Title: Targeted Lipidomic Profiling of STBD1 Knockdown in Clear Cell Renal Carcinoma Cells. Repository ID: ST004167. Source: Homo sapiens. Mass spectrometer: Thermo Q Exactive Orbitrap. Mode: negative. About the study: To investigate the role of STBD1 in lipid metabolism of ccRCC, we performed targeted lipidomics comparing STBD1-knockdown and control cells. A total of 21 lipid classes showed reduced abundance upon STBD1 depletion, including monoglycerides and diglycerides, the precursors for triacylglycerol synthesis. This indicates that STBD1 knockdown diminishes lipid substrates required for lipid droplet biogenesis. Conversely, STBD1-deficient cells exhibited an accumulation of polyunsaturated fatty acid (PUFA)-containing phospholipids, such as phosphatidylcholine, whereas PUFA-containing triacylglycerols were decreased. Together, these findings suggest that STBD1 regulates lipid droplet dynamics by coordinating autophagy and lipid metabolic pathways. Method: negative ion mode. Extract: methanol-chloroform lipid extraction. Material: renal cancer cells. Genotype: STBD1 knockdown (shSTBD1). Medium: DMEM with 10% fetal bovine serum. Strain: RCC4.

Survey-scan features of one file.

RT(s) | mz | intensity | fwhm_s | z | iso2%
757 | 1132.718 | 7.7e4 | 7 | 1 | -
757 | 1103.717 | 5.7e4 | 8 | 1 | -
757 | 1212.676 | 4.9e4 | 7 | - | -
757 | 1238.671 | 4.1e4 | 7 | - | -
757 | 1170.686 | 3.9e4 | 7 | 1 | -
757 | 947.772 | 3.9e4 | 10 | 1 | -
757 | 1066.669 | 2.8e4 | 8 | - | -
757 | 851.788 | 2.5e4 | 15 | - | -
757 | 802.613 | 1.8e4 | 8 | - | -
757 | 1165.766 | 1.8e4 | 11 | - | -
757 | 228.903 | 1.7e4 | 46 | - | -
757 | 896.677 | 1.6e4 | 13 | - | -
757 | 230.956 | 1.3e4 | 23 | - | -
757 | 512.167 | 1.2e4 | 26 | - | -
757 | 1565.963 | 1.2e4 | 16 | - | -
758 | 643.534 | 5.2e4 | 7 | - | -
758 | 846.621 | 1.9e4 | 13 | - | -
758 | 289.130 | 1.3e4 | 21 | - | -
758 | 281.212 | 1.3e4 | 49 | - | -
758 | 395.909 | 1.2e4 | 33 | - | -
758 | 209.082 | 1.2e4 | 18 | - | -
758 | 502.138 | 1.2e4 | 51 | - | -
760 | 669.550 | 3.5e4 | 8 | - | -
760 | 589.902 | 1.9e4 | 51 | - | -
760 | 508.877 | 1.8e4 | 49 | - | -
760 | 241.946 | 1.4e4 | 16 | - | -
760 | 489.278 | 1.4e4 | 12 | - | -
760 | 253.145 | 1.2e4 | 13 | - | -
760 | 562.824 | 1.2e4 | 33 | - | -
762 | 684.548 | 8.3e4 | 8 | - | -
762 | 1250.797 | 8.0e4 | 8 | 1 | -
762 | 1172.781 | 7.0e4 | 6 | 1 | -
762 | 732.591 | 3.4e4 | 10 | - | -
762 | 507.876 | 2.3e4 | 56 | - | -
762 | 1240.768 | 2.1e4 | 6 | - | -
762 | 1191.783 | 2.0e4 | 25 | 1 | -
762 | 217.865 | 1.9e4 | 49 | - | -
762 | 575.864 | 1.9e4 | 49 | - | -
762 | 753.533 | 1.8e4 | 6 | - | -
762 | 231.918 | 1.8e4 | 51 | - | -
762 | 850.596 | 1.7e4 | 13 | - | -
762 | 231.871 | 1.7e4 | 18 | - | -
762 | 365.888 | 1.6e4 | 30 | - | -
762 | 511.853 | 1.6e4 | 41 | - | -
762 | 672.860 | 1.5e4 | 31 | - | -
762 | 491.360 | 1.4e4 | 28 | - | -
762 | 429.860 | 1.3e4 | 15 | - | -
762 | 307.852 | 1.3e4 | 11 | - | -
762 | 220.147 | 1.2e4 | 11 | - | -
763 | 782.608 | 6.7e4 | 18 | 1 | -
763 | 962.609 | 5.6e4 | 29 | - | -
763 | 675.516 | 5.4e4 | 6 | 1 | -
763 | 826.595 | 5.1e4 | 11 | 1 | -
763 | 439.889 | 3.6e4 | 57 | - | -
763 | 702.535 | 3.2e4 | 10 | 1 | -
763 | 894.580 | 2.4e4 | 18 | 1 | -
763 | 396.891 | 2.1e4 | 49 | - | -
763 | 940.628 | 1.9e4 | 13 | - | -
763 | 275.880 | 1.7e4 | 18 | - | -
763 | 1031.600 | 1.6e4 | 13 | - | -
763 | 433.875 | 1.4e4 | 15 | - | -
763 | 953.695 | 1.4e4 | 10 | - | -
763 | 850.820 | 1.3e4 | 23 | - | -
763 | 506.862 | 1.3e4 | 13 | - | -
763 | 285.909 | 1.3e4 | 13 | - | -
763 | 854.831 | 1.3e4 | 13 | - | -
763 | 271.156 | 1.2e4 | 20 | - | -
763 | 501.862 | 1.2e4 | 26 | - | -
765 | 215.868 | 3.0e4 | 28 | - | -
765 | 225.897 | 2.9e4 | 21 | - | -
765 | 226.966 | 2.0e4 | 13 | - | -
765 | 772.803 | 1.5e4 | 49 | - | -
765 | 457.318 | 1.5e4 | 46 | - | -
765 | 214.145 | 1.3e4 | 31 | - | -
766 | 862.655 | 2.6e4 | 8 | 1 | -
766 | 800.673 | 2.3e4 | 10 | - | -
766 | 335.891 | 1.5e4 | 13 | - | -
766 | 1024.646 | 1.3e4 | 10 | - | -
768 | 1063.654 | 8.7e4 | 16 | 1 | 17
768 | 985.638 | 4.4e4 | 10 | 1 | 33
768 | 710.563 | 4.3e4 | 7 | - | -
768 | 701.533 | 3.9e4 | 8 | - | -
768 | 918.655 | 2.8e4 | 8 | 1 | -
768 | 728.554 | 2.8e4 | 7 | - | -
768 | 737.577 | 2.7e4 | 10 | - | -
768 | 265.851 | 2.0e4 | 30 | - | -
768 | 1054.630 | 1.8e4 | 10 | 1 | -
768 | 876.683 | 1.5e4 | 10 | - | -
768 | 267.848 | 1.4e4 | 28 | - | -
768 | 643.852 | 1.3e4 | 43 | - | -
770 | 914.687 | 1.4e5 | 15 | 1 | -
770 | 995.667 | 1.3e5 | 13 | 1 | 21
770 | 670.592 | 1.3e5 | 7 | 1 | 36
770 | 870.705 | 1.2e5 | 7 | 1 | -
770 | 1131.641 | 4.4e4 | 15 | 1 | -
770 | 850.785 | 4.4e4 | 25 | - | -
770 | 824.770 | 4.4e4 | 25 | - | -
770 | 221.842 | 4.2e4 | 38 | - | -
770 | 1194.810 | 3.9e4 | 7 | - | -
770 | 1199.629 | 2.7e4 | 13 | 1 | -
770 | 938.689 | 2.5e4 | 7 | - | -
770 | 1121.613 | 2.3e4 | 10 | 1 | -
770 | 1267.617 | 1.9e4 | 8 | - | -
770 | 325.863 | 1.8e4 | 30 | - | -
770 | 1189.602 | 1.8e4 | 8 | - | -
770 | 257.819 | 1.8e4 | 13 | - | -
770 | 205.839 | 1.5e4 | 33 | - | -
770 | 964.702 | 1.5e4 | 10 | - | -
770 | 944.669 | 1.4e4 | 7 | - | -
770 | 474.310 | 1.3e4 | 43 | - | -
770 | 1125.622 | 1.2e4 | 7 | - | -
770 | 634.891 | 1.2e4 | 7 | - | -
771 | 889.674 | 5.3e4 | 23 | - | -
771 | 654.605 | 4.1e4 | 7 | - | -
771 | 799.670 | 3.6e4 | 10 | - | -
771 | 982.675 | 3.5e4 | 13 | 1 | -
771 | 255.822 | 1.7e4 | 15 | - | -
773 | 834.660 | 1.5e5 | 7 | 1 | 43
773 | 225.113 | 2.1e4 | 13 | - | -
773 | 331.177 | 1.3e4 | 33 | - | -
775 | 825.766 | 3.4e4 | 26 | - | -
775 | 1057.748 | 2.8e4 | 10 | - | -
776 | 888.671 | 1.4e5 | 20 | - | -
776 | 771.639 | 1.0e5 | 10 | - | -
776 | 804.605 | 9.8e4 | 6 | - | -
776 | 771.480 | 8.1e4 | 6 | - | -
776 | 730.647 | 5.9e4 | 8 | - | -
776 | 744.632 | 4.1e4 | 6 | - | -
778 | 676.625 | 1.6e5 | 6 | - | -
778 | 791.537 | 1.3e5 | 6 | 1 | -
778 | 718.616 | 1.1e5 | 10 | - | -
778 | 783.508 | 7.6e4 | 5 | - | -
778 | 1010.728 | 6.9e4 | 6 | - | -
778 | 773.478 | 6.4e4 | 6 | - | -
778 | 899.697 | 6.4e4 | 11 | - | -
778 | 1084.767 | 3.9e4 | 6 | - | -
778 | 202.939 | 3.7e4 | 11 | - | -
780 | 446.906 | 1.6e5 | 13 | - | -
780 | 1030.597 | 4.5e4 | 14 | - | -
780 | 718.856 | 4.4e4 | 120 | - | -
780 | 536.885 | 3.7e4 | 18 | - | -
780 | 243.124 | 2.9e4 | 16 | - | -
780 | 790.598 | 2.9e4 | 16 | - | -
780 | 1053.625 | 2.8e4 | 26 | - | -
780 | 322.905 | 2.6e4 | 13 | - | -
780 | 323.910 | 2.3e4 | 66 | - | -
781 | 242.943 | 1.6e5 | 11 | - | -
781 | 620.599 | 1.6e5 | 6 | - | -
781 | 236.105 | 7.8e4 | 13 | - | -
781 | 221.154 | 6.8e4 | 13 | - | -
781 | 362.941 | 6.7e4 | 18 | - | -
781 | 333.938 | 5.7e4 | 10 | - | -
781 | 249.970 | 5.1e4 | 13 | - | -
781 | 940.701 | 4.7e4 | 18 | - | -
781 | 300.902 | 3.9e4 | 13 | - | -
781 | 326.221 | 3.5e4 | 31 | - | -
781 | 648.855 | 3.2e4 | 69 | - | -
781 | 400.909 | 3.0e4 | 13 | - | -
781 | 304.914 | 2.8e4 | 11 | - | -
783 | 955.607 | 1.4e5 | 6 | 1 | -
783 | 310.931 | 1.4e5 | 10 | - | -
783 | 1060.651 | 1.3e5 | 6 | 1 | -
783 | 473.283 | 1.2e5 | 13 | - | -
783 | 1023.593 | 1.0e5 | 6 | - | -
783 | 941.664 | 9.5e4 | 6 | 1 | -
783 | 1091.580 | 9.0e4 | 6 | - | -
783 | 908.656 | 8.0e4 | 6 | - | -
783 | 474.286 | 6.1e4 | 11 | - | -
783 | 444.891 | 5.7e4 | 161 | - | -
783 | 203.060 | 5.1e4 | 26 | - | -
783 | 254.917 | 4.8e4 | 14 | - | -
783 | 580.867 | 4.4e4 | 67 | - | -
783 | 430.927 | 4.2e4 | 15 | - | -
783 | 213.113 | 4.1e4 | 19 | - | -
783 | 833.611 | 4.0e4 | 14 | - | -
783 | 240.929 | 3.8e4 | 13 | - | -
783 | 233.154 | 3.1e4 | 7 | - | -
783 | 322.914 | 2.9e4 | 18 | - | -
783 | 213.015 | 2.8e4 | 14 | - | -
783 | 265.951 | 2.6e4 | 18 | - | -
784 | 868.606 | 1.6e5 | 10 | 1 | -
784 | 708.608 | 1.3e5 | 8 | - | -
784 | 514.894 | 1.2e5 | 171 | - | -
784 | 735.627 | 9.9e4 | 7 | - | -
784 | 936.593 | 8.7e4 | 10 | 1 | -
784 | 308.916 | 8.4e4 | 10 | - | -
784 | 666.511 | 7.3e4 | 211 | - | -
784 | 945.579 | 6.3e4 | 7 | 1 | -
784 | 1004.581 | 6.0e4 | 6 | - | -
784 | 368.890 | 5.8e4 | 32 | - | -
784 | 947.773 | 4.3e4 | 39 | - | -
786 | 850.633 | 1.1e5 | 8 | - | -
786 | 833.795 | 7.8e4 | 179 | 1 | -
786 | 1032.757 | 6.9e4 | 6 | - | -
786 | 283.265 | 2.1e4 | 46 | - | -
786 | 566.903 | 2.0e4 | 54 | - | -
788 | 949.778 | 1.4e4 | 13 | - | -
788 | 299.187 | 1.2e4 | 13 | - | -
789 | 781.509 | 5.0e4 | 8 | - | -
789 | 248.987 | 3.0e4 | 53 | - | -
789 | 730.546 | 2.8e4 | 7 | - | -
789 | 698.631 | 2.0e4 | 7 | - | -
789 | 789.549 | 1.6e4 | 51 | - | -
789 | 306.938 | 1.6e4 | 53 | - | -
791 | 317.831 | 1.7e4 | 11 | - | -
791 | 511.854 | 1.6e4 | 51 | - | -
791 | 344.136 | 1.3e4 | 11 | - | -
791 | 386.863 | 1.2e4 | 10 | - | -
792 | 930.699 | 3.5e4 | 11 | - | -
792 | 257.819 | 2.1e4 | 53 | - | -
792 | 325.863 | 1.9e4 | 51 | - | -
792 | 712.840 | 1.3e4 | 11 | - | -
794 | 823.767 | 8.0e4 | 89 | 1 | -
794 | 850.785 | 5.2e4 | 117 | 1 | -
794 | 248.984 | 2.9e4 | 53 | - | -
794 | 1065.668 | 1.4e4 | 11 | - | -
796 | 443.866 | 1.7e4 | 51 | - | -
799 | 874.691 | 1.5e5 | 7 | - | -
799 | 648.630 | 6.9e4 | 8 | - | -
799 | 952.708 | 6.5e4 | 8 | 1 | -
799 | 1208.827 | 5.7e4 | 7 | 1 | -
799 | 901.712 | 3.2e4 | 7 | - | -
799 | 315.834 | 2.3e4 | 51 | - | -
799 | 207.066 | 1.6e4 | 41 | - | -
799 | 798.809 | 1.5e4 | 45 | - | -
799 | 207.837 | 1.5e4 | 51 | - | -
801 | 762.624 | 1.5e5 | 8 | 1 | -
801 | 315.255 | 2.4e4 | 53 | - | -
801 | 734.498 | 2.0e4 | 51 | - | -
801 | 776.545 | 2.0e4 | 10 | - | -
801 | 298.247 | 1.5e4 | 31 | - | -
801 | 531.884 | 1.4e4 | 41 | - | -
801 | 200.940 | 1.3e4 | 13 | - | -
802 | 894.623 | 1.5e5 | 8 | 1 | 19
802 | 870.705 | 1.3e5 | 6 | - | -
802 | 702.541 | 1.2e5 | 8 | 1 | 95
802 | 984.649 | 8.7e4 | 6 | 1 | -
802 | 582.882 | 7.5e4 | 192 | 1 | -
802 | 1062.667 | 6.2e4 | 6 | 1 | -
802 | 504.865 | 5.1e4 | 172 | - | -
802 | 575.864 | 2.2e4 | 30 | - | -
802 | 226.966 | 2.1e4 | 16 | - | -
802 | 776.816 | 2.1e4 | 51 | - | -
802 | 1167.782 | 1.9e4 | 15 | - | -
802 | 210.949 | 1.8e4 | 43 | - | -
802 | 844.609 | 1.7e4 | 21 | - | -
802 | 286.862 | 1.6e4 | 49 | - | -
802 | 941.703 | 1.6e4 | 23 | - | -
802 | 529.870 | 1.5e4 | 33 | - | -
802 | 598.856 | 1.5e4 | 53 | - | -
802 | 335.892 | 1.3e4 | 51 | - | -
802 | 289.130 | 1.3e4 | 53 | - | -
802 | 214.145 | 1.3e4 | 49 | - | -
802 | 691.538 | 1.2e4 | 18 | - | -
804 | 916.663 | 1.5e5 | 6 | 1 | 47
804 | 812.699 | 1.2e5 | 6 | 1 | -
804 | 892.626 | 1.1e5 | 6 | 1 | -
804 | 736.609 | 9.5e4 | 6 | 1 | -
804 | 957.622 | 5.2e4 | 6 | - | -
804 | 943.681 | 4.0e4 | 10 | 1 | -
804 | 947.593 | 3.5e4 | 6 | - | -
804 | 604.872 | 3.4e4 | 21 | - | -
804 | 897.717 | 2.9e4 | 6 | - | -
804 | 937.564 | 2.7e4 | 6 | - | -
804 | 213.149 | 2.7e4 | 31 | - | -
804 | 589.902 | 2.7e4 | 25 | 1 | -
804 | 1168.786 | 2.6e4 | 8 | - | -
804 | 227.093 | 2.1e4 | 13 | - | -
804 | 391.897 | 2.1e4 | 46 | - | -
804 | 988.661 | 2.0e4 | 10 | - | -
804 | 692.854 | 1.6e4 | 43 | - | -
804 | 338.198 | 1.6e4 | 53 | - | -
804 | 288.859 | 1.6e4 | 51 | - | -
804 | 342.237 | 1.5e4 | 33 | - | -
804 | 304.915 | 1.5e4 | 46 | - | -
804 | 1565.961 | 1.5e4 | 18 | - | -
804 | 365.888 | 1.4e4 | 48 | - | -
804 | 630.813 | 1.4e4 | 45 | - | -
804 | 241.108 | 1.4e4 | 51 | - | -
804 | 255.197 | 1.4e4 | 48 | - | -
804 | 696.785 | 1.4e4 | 38 | - | -
804 | 642.838 | 1.3e4 | 43 | - | -
804 | 564.821 | 1.3e4 | 45 | - | -
805 | 512.879 | 4.7e4 | 193 | - | -
805 | 720.652 | 2.9e4 | 7 | - | -
805 | 1035.769 | 2.3e4 | 10 | - | -
805 | 738.663 | 2.0e4 | 10 | - | -
805 | 634.891 | 1.8e4 | 49 | - | -
805 | 558.812 | 1.6e4 | 49 | - | -
805 | 850.821 | 1.6e4 | 49 | - | -
807 | 820.614 | 9.1e4 | 7 | - | -
807 | 742.556 | 4.9e4 | 7 | - | -
807 | 740.557 | 4.7e4 | 7 | - | -
807 | 526.855 | 1.4e4 | 49 | - | -
809 | 723.627 | 1.3e5 | 8 | 1 | -
809 | 702.619 | 8.3e4 | 7 | - | -
809 | 713.652 | 4.4e4 | 7 | - | -
809 | 729.638 | 3.3e4 | 7 | - | -
809 | 840.650 | 3.2e4 | 8 | 1 | -
809 | 1265.982 | 1.3e4 | 46 | - | -
810 | 490.825 | 1.6e4 | 49 | - | -
810 | 853.653 | 1.4e4 | 7 | - | -
812 | 714.542 | 1.4e5 | 8 | 1 | 92
812 | 938.693 | 6.9e4 | 7 | 1 | -
812 | 748.608 | 4.0e4 | 8 | - | -
812 | 887.695 | 3.8e4 | 7 | - | -
812 | 265.851 | 2.2e4 | 51 | - | -
812 | 980.779 | 2.1e4 | 15 | - | -
812 | 826.769 | 1.7e4 | 28 | - | -
812 | 281.213 | 1.3e4 | 51 | - | -
812 | 792.607 | 1.3e4 | 7 | - | -
812 | 712.840 | 1.2e4 | 13 | - | -
814 | 698.800 | 1.3e4 | 30 | - | -
815 | 1046.774 | 1.1e5 | 7 | 1 | -
815 | 784.624 | 7.5e4 | 13 | 1 | -
815 | 814.635 | 5.9e4 | 8 | 1 | -
815 | 700.601 | 3.5e4 | 7 | - | -
815 | 710.631 | 3.3e4 | 8 | - | -
815 | 852.611 | 2.3e4 | 10 | - | -
815 | 1036.745 | 2.2e4 | 7 | - | -
815 | 1115.765 | 2.0e4 | 7 | - | -
815 | 810.641 | 1.7e4 | 12 | - | -
815 | 333.136 | 1.3e4 | 28 | - | -
817 | 869.716 | 1.6e4 | 48 | - | -
817 | 861.709 | 1.4e4 | 22 | - | -
819 | 825.766 | 3.7e4 | 53 | - | -
819 | 730.820 | 1.2e4 | 51 | - | -
820 | 628.797 | 1.2e4 | 32 | - | -
822 | 217.865 | 2.0e4 | 53 | - | -
822 | 1085.780 | 1.7e4 | 13 | 1 | -
824 | 713.576 | 1.3e5 | 8 | 1 | -
824 | 703.548 | 3.2e4 | 8 | - | -
824 | 712.579 | 2.7e4 | 8 | - | -
824 | 739.592 | 1.6e4 | 7 | - | -
824 | 762.774 | 1.3e4 | 51 | - | -
824 | 344.136 | 1.2e4 | 30 | - | -
825 | 786.639 | 4.7e4 | 12 | 1 | -
825 | 900.670 | 1.7e4 | 20 | 1 | -
825 | 512.167 | 1.3e4 | 46 | - | -
827 | 279.857 | 1.8e4 | 51 | - | -
827 | 772.803 | 1.8e4 | 49 | - | -
827 | 231.918 | 1.7e4 | 49 | - | -
829 | 708.652 | 7.4e4 | 8 | 1 | -
829 | 698.624 | 7.2e4 | 7 | - | -
829 | 822.632 | 2.3e4 | 10 | - | -
830 | 890.685 | 2.6e4 | 23 | 1 | -
830 | 317.831 | 1.4e4 | 31 | - | -
832 | 872.721 | 9.8e4 | 7 | 1 | -
832 | 942.717 | 8.0e4 | 25 | 1 | 17
832 | 1010.708 | 1.7e4 | 15 | - | -
832 | 267.848 | 1.2e4 | 33 | - | -
832 | 214.783 | 1.2e4 | 12 | - | -
834 | 699.627 | 6.6e4 | 8 | 1 | 17
834 | 917.706 | 5.9e4 | 21 | 1 | -
834 | 796.615 | 5.3e4 | 7 | - | -
834 | 1006.785 | 3.6e4 | 10 | 1 | -
834 | 718.556 | 2.3e4 | 7 | - | -
834 | 792.617 | 1.6e4 | 8 | - | -
834 | 985.693 | 1.5e4 | 13 | - | -
834 | 532.867 | 1.3e4 | 30 | - | -
835 | 644.853 | 1.3e4 | 30 | - | -
835 | 888.725 | 1.2e4 | 15 | - | -
837 | 756.571 | 1.4e5 | 6 | - | -
837 | 754.573 | 1.2e5 | 6 | - | -
837 | 922.653 | 4.1e4 | 6 | - | -
837 | 605.889 | 2.2e4 | 53 | - | -
837 | 367.907 | 2.1e4 | 53 | - | -
837 | 985.749 | 1.5e4 | 7 | - | -
837 | 662.831 | 1.4e4 | 50 | - | -
839 | 854.665 | 1.3e5 | 11 | 1 | -
839 | 708.829 | 2.8e4 | 56 | - | -
840 | 578.870 | 1.1e5 | 228 | - | -
840 | 916.702 | 1.1e5 | 21 | - | -
840 | 650.869 | 6.1e4 | 139 | - | -
840 | 792.861 | 4.8e4 | 42 | - | -
840 | 638.826 | 4.7e4 | 62 | - | -
840 | 381.280 | 4.0e4 | 11 | - | -
840 | 640.841 | 2.9e4 | 156 | - | -
840 | 527.872 | 2.8e4 | 62 | - | -
840 | 267.197 | 2.8e4 | 11 | - | -
840 | 860.849 | 2.6e4 | 24 | - | -
840 | 594.843 | 1.9e4 | 97 | - | -
842 | 678.641 | 1.5e5 | 6 | 1 | -
842 | 773.495 | 1.5e5 | 8 | 1 | 46
842 | 964.624 | 1.5e5 | 8 | 1 | 20
842 | 952.707 | 1.3e5 | 8 | 1 | -
842 | 656.886 | 1.2e5 | 116 | - | -
842 | 1032.611 | 1.1e5 | 8 | 1 | -
842 | 733.645 | 1.0e5 | 8 | 1 | -
842 | 668.613 | 8.0e4 | 6 | 1 | -
842 | 646.857 | 7.9e4 | 153 | - | -
842 | 473.283 | 7.1e4 | 11 | 1 | -
842 | 1100.598 | 6.7e4 | 11 | 1 | -
842 | 954.596 | 5.8e4 | 6 | - | -
842 | 572.853 | 5.0e4 | 158 | - | -
842 | 786.844 | 4.8e4 | 11 | - | -
842 | 901.710 | 4.8e4 | 8 | - | -
842 | 1011.763 | 4.5e4 | 13 | 1 | -
842 | 667.514 | 3.8e4 | 29 | - | -
842 | 1022.583 | 3.7e4 | 10 | - | -
